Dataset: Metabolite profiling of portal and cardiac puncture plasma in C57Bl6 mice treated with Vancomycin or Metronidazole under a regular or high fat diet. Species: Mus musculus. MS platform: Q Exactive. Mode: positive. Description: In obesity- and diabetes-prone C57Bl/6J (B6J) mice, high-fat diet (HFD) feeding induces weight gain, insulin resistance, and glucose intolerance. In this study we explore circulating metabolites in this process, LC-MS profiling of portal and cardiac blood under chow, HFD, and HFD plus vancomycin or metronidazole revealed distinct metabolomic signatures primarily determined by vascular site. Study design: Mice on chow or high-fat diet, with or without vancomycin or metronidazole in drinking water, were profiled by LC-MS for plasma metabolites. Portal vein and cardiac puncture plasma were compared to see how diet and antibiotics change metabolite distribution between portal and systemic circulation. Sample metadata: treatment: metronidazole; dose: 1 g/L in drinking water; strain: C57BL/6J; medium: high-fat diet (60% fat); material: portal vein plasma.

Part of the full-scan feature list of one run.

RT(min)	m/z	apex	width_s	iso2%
8.79	159.076	3.1e5	4	-
8.81	163.132	7.8e5	130	-
8.82	110.008	5.6e5	5	-
8.82	132.138	2.7e5	4	-
8.83	100.112	2.8e5	16	-
8.83	102.127	1.2e6	5	-
8.83	128.019	5.9e5	4	-
8.83	84.959	4.8e5	2	-
8.84	221.168	2.4e5	4	-
8.84	247.164	2.0e5	7	-
8.84	428.279	1.8e5	4	-
8.85	111.038	2.4e5	1	-
8.86	102.127	1.1e6	2	-
8.86	584.854	3.5e5	8	-
8.88	217.081	1.3e6	5	-
8.89	102.127	1.2e6	5	-
8.89	140.995	1.7e5	6	-
8.89	642.894	1.6e5	3	-
8.89	163.109	1.9e6	4	-
8.89	248.148	1.7e6	6	-
8.89	75.099	5.2e5	10	-
8.89	122.546	4.7e5	9	-
8.89	118.086	2.8e5	10	-
8.89	129.978	2.7e5	12	-
8.89	232.927	1.5e5	2	-
8.90	184.093	1.9e6	4	-
8.90	323.215	5.4e5	2	-
8.90	196.153	2.1e5	37	-
8.90	84.959	1.6e6	5	-
8.90	628.879	1.1e6	9	-
8.90	152.946	5.2e5	15	-
8.90	200.068	3.8e5	3	-
8.90	255.942	3.4e5	1	-
8.90	206.044	2.0e5	126	-
8.90	273.953	1.8e5	9	-
8.91	145.169	3.2e5	172	-
8.91	642.393	1.7e5	3	-
8.91	143.958	1.6e5	2	-
8.91	629.881	2.0e5	2	-
8.92	141.065	1.2e6	6	-
8.92	170.957	1.7e5	12	-
8.92	628.378	1.7e6	9	-
8.92	193.973	5.2e5	12	-
8.92	99.531	2.0e5	5	-
8.93	111.039	6.0e5	6	-
8.93	102.033	4.7e5	5	-
8.93	143.996	2.4e6	12	-
8.93	90.525	2.0e5	4	-
8.94	142.026	5.1e5	11	-
8.94	171.005	2.6e5	9	-
8.94	117.138	1.8e5	8	-
8.94	84.959	1.5e6	6	-
8.95	185.022	1.2e6	11	-
8.95	118.086	8.2e5	3	-
8.95	243.181	7.0e5	4	-
8.95	102.033	5.1e5	2	-
8.95	99.531	2.3e5	4	-
8.95	208.038	1.1e6	8	-
8.95	296.968	1.7e5	8	-
8.96	245.074	2.7e5	7	-
8.96	118.064	2.2e5	70	-
8.96	118.086	1.2e6	1	-
8.97	176.164	7.9e5	4	-
8.98	341.289	6.9e5	4	-
8.98	606.366	4.5e5	10	-
8.99	173.078	3.7e5	8	-
8.99	296.043	1.7e5	6	-
8.99	119.089	3.4e5	1	-
8.99	138.054	2.5e5	3	-
8.99	102.033	2.3e5	1	-
9.02	102.127	1.2e6	5	-
9.03	650.391	1.5e6	9	-
9.04	102.127	1.1e6	5	-
9.04	651.394	4.3e5	7	-
9.05	118.080	2.0e6	5	-
9.05	118.082	1.6e6	1	-
9.05	118.079	7.9e5	6	-
9.05	127.122	6.0e5	5	-
9.05	102.033	2.3e5	4	-
9.06	158.039	1.6e5	5	-
9.07	156.041	1.7e6	8	-
9.07	202.038	2.0e5	1	-
9.08	273.119	7.7e5	3	-
9.08	102.033	2.2e5	1	-
9.09	258.143	2.1e5	3	-
9.09	294.211	5.9e5	3	-
9.09	162.123	1.6e5	2	-
9.10	628.879	4.0e5	8	-
9.10	126.054	1.6e5	114	-
9.12	276.201	2.1e6	4	-
9.12	193.973	2.3e5	13	-
9.14	672.404	1.2e6	9	-
9.15	159.123	1.6e6	2	-
9.15	141.113	3.2e5	5	-
9.15	102.127	1.1e6	1	-
9.16	84.959	6.9e5	6	-
9.17	278.217	4.0e5	4	-
9.17	117.138	1.7e5	53	-
9.18	296.043	1.9e5	8	-
9.18	245.074	2.6e5	121	-
9.18	454.281	2.0e5	6	-
9.18	157.169	1.2e6	3	-
9.18	217.103	1.5e5	24	-
9.19	100.112	2.7e5	34	-
9.19	243.181	2.3e5	3	-
9.19	173.078	3.8e5	8	-
9.20	229.117	3.1e5	5	-
9.22	112.086	3.3e5	1	-
9.24	174.134	3.3e5	4	-
9.25	140.607	1.0e6	4	-
9.26	241.030	6.7e5	5	11
9.26	276.099	3.0e5	5	-
9.27	279.202	5.7e5	4	-
9.27	110.581	2.0e5	4	-
9.27	292.196	2.6e6	5	1
9.27	95.060	1.9e5	4	-
9.28	140.603	1.9e5	3	-
9.28	450.210	1.7e5	4	-
9.28	116.070	2.6e5	11	-
9.29	349.228	1.1e6	3	-
9.29	197.100	9.0e5	4	-
9.29	694.416	8.3e5	9	-
9.29	371.210	1.6e5	3	-
9.29	176.115	8.5e5	5	-
9.29	468.956	3.5e5	9	-
9.29	130.097	3.3e5	5	-
9.30	84.959	4.8e5	3	-
9.30	695.419	2.8e5	9	-
9.30	158.026	9.8e5	79	-
9.31	158.092	1.7e5	5	-
9.31	287.140	7.1e5	4	4
9.32	469.291	2.1e5	6	-
9.32	102.127	1.0e6	2	-
9.33	112.086	9.4e5	2	-
9.33	189.134	2.9e5	4	-
9.34	110.071	6.7e5	3	-
9.35	322.152	1.7e5	4	-
9.36	157.073	2.1e5	6	-
9.36	133.096	3.5e5	1	-
9.36	240.028	1.6e5	6	-
9.36	116.070	4.1e5	4	-
9.37	178.058	1.4e6	7	-
9.37	110.071	6.0e5	2	-
9.37	672.404	3.9e5	10	-
9.39	148.042	2.1e6	4	-
9.39	171.185	6.5e5	202	-
9.39	115.086	5.6e5	1	-
9.40	717.432	1.7e5	8	-
9.40	170.024	1.6e5	4	-
9.40	86.096	1.6e5	1	-
9.40	483.632	4.5e5	9	-
9.40	84.959	4.1e5	3	-
9.41	716.429	5.4e5	9	-
9.42	89.107	7.3e5	1	-
9.43	115.086	1.2e6	3	-
9.43	72.080	7.2e5	2	-
9.43	155.078	4.9e5	4	-
9.43	212.102	3.8e5	5	-
9.43	70.065	1.8e5	4	-
9.44	163.143	1.8e5	5	-
9.46	130.086	4.0e5	1	-
9.47	89.107	1.7e6	3	-
9.47	72.080	1.2e6	3	-
9.49	75.099	4.2e5	11	-
9.49	89.107	1.3e6	2	-
9.49	115.086	8.5e5	3	-
9.49	221.148	2.3e5	3	-
9.50	118.086	1.5e6	5	-
9.50	129.101	1.2e6	1	-
9.50	115.086	9.6e5	3	-
9.53	129.101	1.9e6	2	-
9.53	191.076	6.2e5	5	-
9.53	231.064	4.2e5	5	-
9.53	738.944	2.7e5	9	-
9.53	498.307	5.8e5	9	-
9.53	293.216	1.7e5	3	-
9.54	84.080	2.3e6	3	-
9.54	116.070	1.9e6	4	-
9.54	132.076	4.8e5	7	-
9.54	129.102	2.0e6	2	-
9.54	738.442	4.0e5	8	-
9.54	498.976	2.0e5	7	-
9.54	171.148	7.2e5	19	-
9.54	185.068	4.4e5	5	-
9.54	132.090	1.6e5	4	-
9.55	102.127	1.3e6	155	-
9.55	122.546	6.9e5	1	-
9.55	204.133	6.7e5	5	-
9.55	111.039	5.8e5	1	-
9.55	102.033	3.0e5	1	-
9.55	81.017	2.5e5	116	-
9.55	104.106	2.3e5	32	-
9.55	101.107	2.1e5	4	-
9.56	226.115	3.7e5	4	-
9.56	100.075	2.3e5	66	-
9.56	170.091	7.2e5	6	-
9.56	217.153	1.6e5	2	-
9.60	188.127	1.7e6	9	-
9.61	109.075	1.9e5	1	-
9.62	716.429	2.2e5	10	-
9.63	109.075	3.8e5	1	-
9.64	127.105	6.7e5	4	-
9.64	109.075	4.3e5	3	-
9.65	191.138	2.1e5	5	-
9.66	75.100	3.3e5	2	-
9.67	512.983	5.1e5	9	-
9.67	144.101	9.5e5	4	-
9.67	118.086	5.8e5	2	-
9.67	483.632	1.9e5	10	-
9.68	167.012	1.6e6	27	-
9.68	122.071	3.6e5	2	-
9.69	265.110	2.4e6	4	4
9.69	122.071	4.0e5	2	-
9.69	84.959	2.9e5	16	-
9.79	242.173	2.3e5	1	-
9.79	527.658	4.3e5	10	-
9.79	174.159	3.2e5	5	-
9.81	435.110	3.9e5	3	8
9.82	75.099	3.4e5	1	-
9.82	130.086	3.2e5	7	-
9.82	413.128	6.0e5	4	9
9.82	148.042	5.7e5	4	4
9.83	118.086	4.1e5	3	-
9.83	207.068	2.7e5	5	-
9.84	204.146	1.7e5	5	-
9.88	163.132	6.9e5	24	-
9.88	513.317	2.3e5	11	-
9.89	171.148	7.5e5	11	-
9.90	276.153	1.8e5	5	-
9.91	542.333	3.2e5	10	-
9.93	227.112	7.3e5	4	-
9.94	241.153	8.3e5	9	2
9.99	171.148	5.9e5	5	-
9.99	75.099	3.5e5	1	-
9.99	84.959	2.3e5	74	-
10.00	124.086	1.7e5	1	-
10.05	192.073	2.4e5	8	-
10.05	557.007	2.1e5	8	-
10.07	118.086	3.1e5	2	-
10.08	163.132	6.6e5	5	-
10.11	111.039	2.1e5	1	-
10.11	161.128	4.2e5	5	-
10.13	167.012	1.2e6	12	-
10.16	296.043	1.8e5	100	-
10.16	357.211	2.2e5	7	-
10.23	117.138	1.6e5	307	-
10.26	177.122	1.9e5	6	-
10.27	171.148	5.8e5	2	-
10.29	171.148	5.5e5	2	-
10.32	171.148	6.1e5	24	-
10.32	75.099	3.7e5	7	-
10.33	188.115	4.4e5	3	-
10.33	111.039	2.0e5	1	-
10.33	122.546	2.0e5	1	-
10.33	167.012	1.0e6	4	-
10.38	113.107	3.8e5	3	-
10.42	198.123	4.1e5	4	-
10.50	173.078	3.5e5	60	-
10.52	167.012	1.0e6	44	-
10.59	104.106	4.1e5	3	-
10.60	296.064	2.7e5	4	-
10.61	104.106	4.5e5	3	-
10.62	241.128	2.4e6	4	-
10.62	75.099	3.4e5	4	-
10.63	121.068	3.8e5	4	-
10.64	118.064	1.8e5	6	-
10.65	163.132	7.0e5	28	-
10.67	260.195	2.4e5	5	-
10.69	75.099	3.5e5	5	-
10.75	171.148	5.7e5	3	-
10.80	171.148	5.8e5	10	-
10.81	100.075	1.9e5	68	-
10.91	163.132	6.8e5	13	-
10.92	123.594	7.1e5	3	-
10.93	246.179	2.0e6	4	1
10.95	171.148	5.6e5	4	-
10.98	205.154	4.8e5	5	-
11.00	118.064	1.9e5	66	-
11.03	75.099	3.4e5	2	-
11.07	171.148	5.7e5	10	-
11.07	75.099	3.6e5	3	-
11.08	243.142	6.9e5	6	-
11.09	484.274	2.6e5	6	-
11.11	163.132	6.6e5	7	-
11.14	163.132	6.9e5	6	-
11.15	185.076	2.3e5	12	-
11.15	298.185	2.0e5	10	-
11.17	75.099	3.4e5	1	-
11.18	75.100	3.1e5	1	-
11.18	171.148	5.7e5	9	-
11.20	158.026	1.1e6	95	-
11.23	129.101	5.7e5	2	-
11.25	126.054	1.6e5	29	-
11.26	129.101	7.5e5	5	-
11.27	163.132	7.2e5	21	-
11.28	126.054	1.6e5	43	-
11.30	84.959	1.8e5	38	-
11.32	167.012	8.6e5	45	-
11.33	214.646	6.8e5	5	-
11.33	190.156	1.8e5	5	-
11.34	130.086	3.9e5	3	-
11.36	100.075	1.9e5	17	-
11.36	171.148	5.6e5	25	-
11.36	141.958	1.8e5	37	-
11.36	81.017	1.6e5	86	-
11.37	111.038	1.9e5	1	-
11.51	357.247	1.3e6	5	2
11.57	129.138	1.5e5	43	-
11.58	163.132	6.6e5	1	-
11.63	163.132	7.0e5	14	-
11.63	75.099	3.3e5	3	-
11.70	75.099	3.2e5	2	-
11.72	146.164	2.6e6	121	-
11.73	75.099	3.3e5	3	-
11.75	100.075	1.8e5	19	-
11.76	185.128	6.3e5	6	-
11.77	369.247	2.7e5	6	-
11.84	171.148	5.6e5	5	-
11.85	163.132	6.9e5	2	-
11.85	118.064	1.7e5	7	-
11.85	75.100	2.7e5	1	-
11.89	147.168	2.1e5	107	-
11.91	75.099	3.2e5	1	-
11.93	75.099	3.0e5	1	-
11.94	163.132	7.0e5	40	-
12.15	167.012	8.1e5	70	-
12.19	79.021	2.7e6	2	-
12.24	75.099	3.1e5	2	-
12.26	102.127	8.4e5	80	-
12.28	118.064	1.7e5	34	-
12.31	171.148	5.6e5	24	-
12.31	100.075	1.9e5	23	-
12.39	79.021	2.7e6	1	-
12.43	141.958	3.4e5	56	-
12.44	126.054	1.7e5	46	-
12.47	84.959	1.7e5	57	-
12.51	214.099	1.6e5	106	-
12.57	163.132	7.2e5	8	-
12.64	141.958	3.6e5	12	-
12.66	118.064	1.8e5	20	-
12.69	203.052	2.7e5	2	-
12.72	79.021	2.7e6	6	-
12.74	75.099	2.8e5	1	-
12.75	75.099	2.8e5	1	-
12.77	75.099	2.8e5	2	-
12.80	126.054	1.7e5	3	-
12.84	75.099	3.2e5	5	-
12.86	141.958	3.8e5	15	-
12.88	279.684	3.4e5	8	-
12.96	163.132	7.3e5	23	-
13.00	79.021	2.7e6	1	-
13.00	171.148	5.2e5	21	-
13.02	79.021	2.7e6	3	-
13.03	126.054	1.7e5	53	-
13.10	163.132	7.0e5	17	-
13.11	75.099	2.9e5	3	-
13.14	79.021	2.6e6	5	-
13.16	75.099	3.0e5	2	-
13.19	75.099	3.0e5	3	-
13.21	167.012	7.4e5	18	-
13.27	79.021	2.6e6	8	-
13.35	79.021	2.4e6	1	-
13.39	118.064	1.8e5	25	-
13.46	79.021	2.5e6	3	-
13.46	100.075	2.0e5	80	-
13.49	79.021	2.3e6	2	-
13.51	143.996	2.4e5	169	-
13.53	79.021	2.4e6	1	-
13.55	79.021	2.4e6	3	-
13.55	75.099	3.2e5	2	-
13.63	79.021	2.5e6	2	-
13.63	171.148	5.3e5	26	-
13.66	214.099	1.6e5	31	-
13.72	75.099	2.8e5	2	-
13.75	118.064	1.8e5	20	-
13.79	79.021	2.3e6	2	-
13.81	129.101	2.6e5	3	-
13.84	79.021	2.3e6	2	-
13.88	79.021	2.2e6	1	-
13.90	100.075	1.8e5	19	-
13.94	79.021	2.3e6	1	-
14.01	79.021	2.2e6	2	-
14.01	102.127	7.6e5	39	-
14.04	144.981	2.8e5	197	-
14.08	75.099	2.9e5	4	-
14.11	100.075	1.8e5	11	-
14.14	79.021	2.2e6	2	-
14.15	75.099	2.6e5	1	-
14.17	75.099	3.0e5	3	-
14.18	171.148	5.2e5	19	-
14.19	79.021	2.2e6	2	-
14.19	141.958	5.5e5	85	-
14.21	126.054	1.6e5	129	-
14.22	75.099	2.9e5	4	-
14.24	79.021	2.1e6	3	-
14.25	163.132	7.6e5	54	-
14.28	79.021	2.2e6	2	-
14.29	167.012	7.2e5	123	-
14.33	125.986	6.3e5	1	-
14.34	171.148	5.1e5	13	-
